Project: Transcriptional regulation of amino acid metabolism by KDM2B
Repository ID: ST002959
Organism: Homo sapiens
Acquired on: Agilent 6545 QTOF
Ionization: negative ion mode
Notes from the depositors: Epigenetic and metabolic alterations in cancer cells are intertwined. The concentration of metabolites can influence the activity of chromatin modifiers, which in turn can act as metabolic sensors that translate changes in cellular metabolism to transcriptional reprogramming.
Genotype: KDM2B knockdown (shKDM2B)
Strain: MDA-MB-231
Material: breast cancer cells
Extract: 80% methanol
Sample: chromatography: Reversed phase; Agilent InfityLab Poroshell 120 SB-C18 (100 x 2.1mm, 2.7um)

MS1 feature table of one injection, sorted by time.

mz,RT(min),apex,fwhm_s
222.0243,18.84,1.0e5,31
330.0485,18.84,6.1e4,37
238.9962,18.84,5.3e4,31
174.8280,18.84,4.0e4,21
350.0514,18.87,1.3e5,40
196.9847,18.87,6.7e4,36
238.0365,18.87,6.6e4,34
252.9936,18.87,4.3e4,44
288.0339,18.88,8.2e4,25
273.0647,18.88,5.6e4,6
358.0376,18.88,3.9e4,32
402.0444,18.89,4.7e4,35
194.0295,18.90,1.0e5,32
107.0136,18.90,4.9e4,56
372.0536,18.90,3.6e4,27
188.9322,18.92,4.7e4,24
117.0179,18.96,2.0e5,40
170.9899,18.99,7.3e4,55
333.0371,18.99,5.5e4,12
292.0490,19.03,1.0e5,34
222.9839,19.03,7.9e4,26
293.0446,19.03,7.5e4,29
186.9331,19.06,4.1e4,49
163.0044,19.07,4.0e4,4
590.9272,19.08,4.3e4,34
201.9314,19.08,9.8e4,24
102.9553,19.12,6.6e4,27
207.0290,19.16,7.0e4,28
164.9263,19.28,9.3e4,42
426.0222,19.30,1.4e5,38
138.9836,19.31,5.4e4,53
382.5508,19.33,7.9e4,39
403.5551,19.40,6.3e4,38
178.9768,19.40,5.3e4,34
188.0216,19.41,4.6e4,32
161.0446,19.42,4.2e4,10
248.0411,19.44,8.6e4,14
402.9944,19.45,5.7e4,47
234.0254,19.46,9.2e4,30
206.9719,19.47,4.6e4,19
